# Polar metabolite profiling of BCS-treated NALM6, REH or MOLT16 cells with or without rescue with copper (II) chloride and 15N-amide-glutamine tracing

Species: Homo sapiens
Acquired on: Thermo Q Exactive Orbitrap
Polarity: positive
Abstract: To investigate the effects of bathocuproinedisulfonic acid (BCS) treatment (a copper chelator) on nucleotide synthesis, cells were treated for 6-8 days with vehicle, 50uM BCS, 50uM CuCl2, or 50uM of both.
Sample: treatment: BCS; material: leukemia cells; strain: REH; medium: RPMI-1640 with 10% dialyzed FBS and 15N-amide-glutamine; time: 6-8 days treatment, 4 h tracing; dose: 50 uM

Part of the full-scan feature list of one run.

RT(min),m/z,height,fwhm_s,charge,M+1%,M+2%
15.48,403.043,9.5e4,19,-,-,-
15.79,478.919,1.1e5,21,-,-,-
15.79,472.911,8.0e4,21,-,-,-
15.84,456.937,5.1e5,23,1,18,9
15.87,429.999,4.1e5,18,1,15,8
15.87,434.955,2.4e5,18,-,-,-
15.87,450.929,1.2e5,18,-,-,-
15.87,230.027,8.3e4,160,-,-,-
16.10,147.077,9.2e4,55,-,-,-
16.12,129.066,8.6e4,92,-,-,-
16.18,207.098,1.1e5,35,-,-,-
16.41,111.092,3.6e5,453,-,-,-
16.41,798.994,1.7e5,31,1,31,22
16.48,709.787,8.7e4,68,-,-,-
16.54,206.114,3.1e5,34,1,9,-
16.59,236.124,5.5e5,32,1,8,-
16.61,315.173,1.5e5,326,-,-,-
16.69,172.134,2.8e5,513,-,-,-
16.69,115.123,1.7e5,423,-,-,-
16.72,244.190,7.1e5,563,-,-,-
16.72,88.076,6.9e5,275,-,-,-
16.72,89.071,1.0e5,320,-,-,-
16.82,245.193,1.1e5,487,-,-,-
16.87,162.088,1.0e5,48,-,-,-
16.92,289.247,1.6e5,111,-,-,-
16.95,90.091,8.5e4,450,-,-,-
17.00,155.107,7.8e4,441,-,-,-
17.10,113.108,4.0e5,418,-,-,-
17.10,143.155,8.8e4,421,-,-,-
17.15,177.101,8.1e4,29,-,-,-
17.18,276.195,1.6e5,507,-,-,-
17.18,329.004,1.1e5,497,-,-,-
17.18,304.898,1.0e5,231,-,-,-
17.28,420.999,7.9e4,20,-,-,-
17.33,177.087,1.7e5,31,-,-,-
17.33,322.909,1.2e5,230,1,25,-
17.36,145.061,7.6e4,34,-,-,-
17.41,256.983,8.9e4,188,-,-,-
17.49,164.103,6.7e5,53,-,-,-
17.49,164.075,1.0e5,29,-,-,-
